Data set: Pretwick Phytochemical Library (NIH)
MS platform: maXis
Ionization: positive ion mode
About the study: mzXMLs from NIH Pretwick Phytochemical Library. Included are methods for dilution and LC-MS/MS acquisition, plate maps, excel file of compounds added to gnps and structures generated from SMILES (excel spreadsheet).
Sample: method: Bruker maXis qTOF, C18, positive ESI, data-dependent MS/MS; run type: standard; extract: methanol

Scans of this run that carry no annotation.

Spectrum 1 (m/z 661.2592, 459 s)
strong (>30%): 162.903 255.150 349.328 382.304 383.122 537.407 573.311 615.456 623.381 629.378

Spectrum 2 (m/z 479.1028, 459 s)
strong (>30%): 116.055 125.113 161.095 172.119 184.889 347.164 349.151 358.830 389.711 421.254

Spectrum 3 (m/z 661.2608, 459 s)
strong (>30%): 166.089 184.887 191.096 299.888 320.860 372.182 417.321 436.242 495.254 658.704

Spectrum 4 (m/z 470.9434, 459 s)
strong (>30%): 116.054 172.030 172.116 190.918 223.043 247.171 261.137 385.179 427.317 469.404

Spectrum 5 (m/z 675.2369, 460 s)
strong (>30%): 129.988 135.002 184.893 217.103 265.963 301.092 371.153 504.143 672.944 673.427

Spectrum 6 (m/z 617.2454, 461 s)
strong (>30%): 107.972 124.153 144.928 273.064 409.161 435.037 487.318 513.797 557.501 613.464

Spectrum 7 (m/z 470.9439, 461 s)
strong (>30%): 116.056 117.054 128.147 149.022 170.013 172.115 197.980 260.118 266.136 329.126

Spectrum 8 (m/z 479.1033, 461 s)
strong (>30%): 138.009 235.097 251.041 252.044 371.153 413.217 464.203 476.338 477.200 477.391

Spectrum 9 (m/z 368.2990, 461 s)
strong (>30%): 146.104 184.883 282.280 293.058 307.211 324.313 336.230

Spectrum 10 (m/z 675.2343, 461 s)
strong (>30%): 123.113 176.084 218.969 263.955 265.964 369.189 432.264 494.479 537.393 629.445

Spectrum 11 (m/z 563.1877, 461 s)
strong (>30%): 125.126 138.908 156.953 158.962 184.880 203.065 283.282 358.724 561.140 561.393

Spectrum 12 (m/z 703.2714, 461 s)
strong (>30%): 200.864 226.952 559.397 591.384 620.459 645.383 699.483 699.978 700.070 700.988
